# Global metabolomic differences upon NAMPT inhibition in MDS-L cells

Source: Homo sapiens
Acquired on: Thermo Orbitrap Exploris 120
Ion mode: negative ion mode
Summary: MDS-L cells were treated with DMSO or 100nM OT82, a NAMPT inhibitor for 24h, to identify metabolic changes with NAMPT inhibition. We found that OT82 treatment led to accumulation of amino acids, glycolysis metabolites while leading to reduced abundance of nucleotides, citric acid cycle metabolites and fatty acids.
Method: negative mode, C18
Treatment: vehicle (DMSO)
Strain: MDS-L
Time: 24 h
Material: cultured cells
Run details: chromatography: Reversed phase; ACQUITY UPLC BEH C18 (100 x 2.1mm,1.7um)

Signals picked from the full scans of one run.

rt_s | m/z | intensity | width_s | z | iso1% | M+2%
33 | 305.069 | 2.5e6 | 4 | 2 | 23 | -
33 | 273.966 | 4.0e5 | 1 | - | - | -
33 | 270.932 | 6.8e5 | 1 | - | - | -
34 | 196.895 | 4.8e6 | 3 | - | - | -
34 | 197.895 | 6.5e5 | 3 | - | - | -
34 | 174.947 | 5.4e5 | 3 | - | - | -
34 | 134.895 | 3.6e6 | 1 | - | - | -
34 | 136.892 | 1.2e6 | 4 | - | - | -
35 | 401.060 | 9.3e5 | 4 | 1 | 14 | -
35 | 303.083 | 5.0e6 | 3 | 1 | 9 | 2
35 | 320.062 | 2.6e6 | 3 | 1 | 14 | -
35 | 482.961 | 1.9e6 | 3 | 1 | 13 | -
35 | 611.145 | 1.5e6 | 5 | 1 | 21 | 13
35 | 565.048 | 1.5e6 | 5 | - | - | -
35 | 285.073 | 1.5e6 | 3 | 1 | 14 | -
35 | 302.052 | 1.1e6 | 3 | 1 | 13 | 11
35 | 402.011 | 4.2e5 | 4 | - | - | -
35 | 338.989 | 4.1e5 | 4 | - | - | -
35 | 96.960 | 5.6e6 | 2 | - | - | -
35 | 402.995 | 2.0e6 | 4 | 1 | 10 | -
35 | 80.917 | 8.2e5 | 78 | - | - | -
35 | 481.977 | 6.0e5 | 2 | - | - | -
36 | 98.974 | 1.2e6 | 2 | - | - | -
36 | 306.077 | 8.8e5 | 2 | - | - | -
36 | 128.035 | 7.9e5 | 4 | - | - | -
36 | 194.937 | 2.7e6 | 4 | - | - | -
36 | 168.991 | 1.1e6 | 4 | - | - | -
36 | 521.983 | 1.0e6 | 2 | 1 | 13 | -
36 | 184.986 | 9.6e5 | 4 | - | - | -
37 | 115.004 | 1.4e6 | 4 | - | - | -
37 | 426.022 | 7.3e5 | 3 | 1 | 11 | -
37 | 292.923 | 2.3e7 | 4 | - | - | -
37 | 174.041 | 2.1e7 | 4 | - | - | -
37 | 188.056 | 4.7e6 | 4 | 1 | 8 | -
37 | 573.966 | 1.3e6 | 2 | 1 | 10 | -
37 | 606.074 | 9.9e5 | 6 | - | - | -
37 | 442.017 | 8.4e5 | 3 | - | - | -
37 | 259.022 | 6.1e5 | 5 | - | - | -
37 | 289.033 | 5.9e5 | 5 | - | - | -
37 | 319.044 | 5.2e5 | 5 | - | - | -
37 | 266.968 | 4.7e5 | 4 | - | - | -
37 | 333.059 | 4.3e5 | 3 | - | - | -
37 | 390.900 | 3.6e6 | 3 | - | - | -
37 | 505.988 | 3.2e6 | 2 | 1 | 12 | 5
37 | 412.882 | 2.5e6 | 5 | - | - | -
37 | 488.877 | 1.3e6 | 3 | - | - | -
37 | 244.023 | 9.1e5 | 4 | - | - | -
37 | 237.989 | 7.3e5 | 3 | - | - | -
37 | 280.450 | 6.0e5 | 2 | 2 | 48 | -
37 | 531.919 | 5.4e5 | 2 | - | - | -
37 | 586.854 | 4.2e5 | 3 | - | - | -
37 | 178.940 | 1.2e6 | 3 | - | - | -
37 | 366.960 | 9.0e5 | 4 | - | - | -
37 | 294.928 | 7.0e5 | 3 | - | - | -
38 | 194.946 | 1.2e8 | 4 | 1 | 0 | 2
38 | 176.936 | 7.6e7 | 4 | - | - | -
38 | 171.006 | 1.8e7 | 4 | - | - | -
38 | 268.983 | 6.4e6 | 4 | - | - | -
38 | 158.925 | 2.9e6 | 4 | - | - | -
38 | 475.989 | 2.0e6 | 3 | - | - | -
38 | 280.036 | 1.5e6 | 2 | - | - | -
38 | 168.043 | 1.3e6 | 2 | - | - | -
38 | 378.013 | 1.1e6 | 2 | - | - | -
38 | 145.014 | 4.6e5 | 4 | - | - | -
38 | 88.988 | 4.2e5 | 4 | - | - | -
38 | 96.970 | 2.3e8 | 4 | 1 | 0 | 1
38 | 132.946 | 5.3e7 | 3 | - | - | -
38 | 78.959 | 2.7e7 | 4 | - | - | -
38 | 134.943 | 1.9e7 | 3 | - | - | -
38 | 133.014 | 1.6e7 | 4 | 1 | 4 | 1
38 | 191.020 | 9.1e6 | 3 | - | - | -
38 | 146.046 | 7.5e6 | 4 | 1 | 7 | -
38 | 147.030 | 3.6e6 | 4 | - | - | -
38 | 314.905 | 3.4e6 | 5 | - | - | -
38 | 140.012 | 1.2e6 | 3 | - | - | -
38 | 114.020 | 5.0e5 | 3 | - | - | -
38 | 215.033 | 1.0e7 | 3 | 1 | 6 | 35
38 | 216.928 | 9.1e6 | 1 | - | - | -
38 | 198.918 | 3.4e6 | 1 | - | - | -
38 | 117.019 | 9.5e5 | 2 | - | - | -
38 | 154.928 | 2.0e7 | 1 | - | - | -
38 | 212.887 | 9.5e6 | 1 | - | - | -
38 | 156.925 | 7.0e6 | 1 | - | - | -
38 | 214.884 | 6.3e6 | 1 | - | - | -
38 | 162.842 | 9.6e5 | 1 | - | - | -
38 | 163.840 | 9.4e5 | 2 | - | - | -
38 | 165.837 | 8.7e5 | 2 | - | - | -
38 | 250.860 | 7.1e5 | 1 | - | - | -
38 | 167.834 | 4.4e5 | 1 | - | - | -
38 | 204.004 | 4.0e5 | 1 | - | - | -
39 | 270.845 | 4.8e6 | 1 | - | - | -
39 | 272.843 | 4.4e6 | 1 | - | - | -
39 | 330.801 | 4.2e6 | 1 | - | - | -
39 | 328.804 | 3.2e6 | 1 | - | - | -
39 | 388.760 | 2.9e6 | 1 | - | - | -
39 | 528.656 | 2.2e6 | 1 | - | - | -
39 | 586.615 | 2.1e6 | 1 | - | - | -
39 | 332.798 | 1.9e6 | 1 | - | - | -
39 | 236.866 | 1.9e6 | 2 | - | - | -
39 | 386.763 | 1.6e6 | 1 | - | - | -
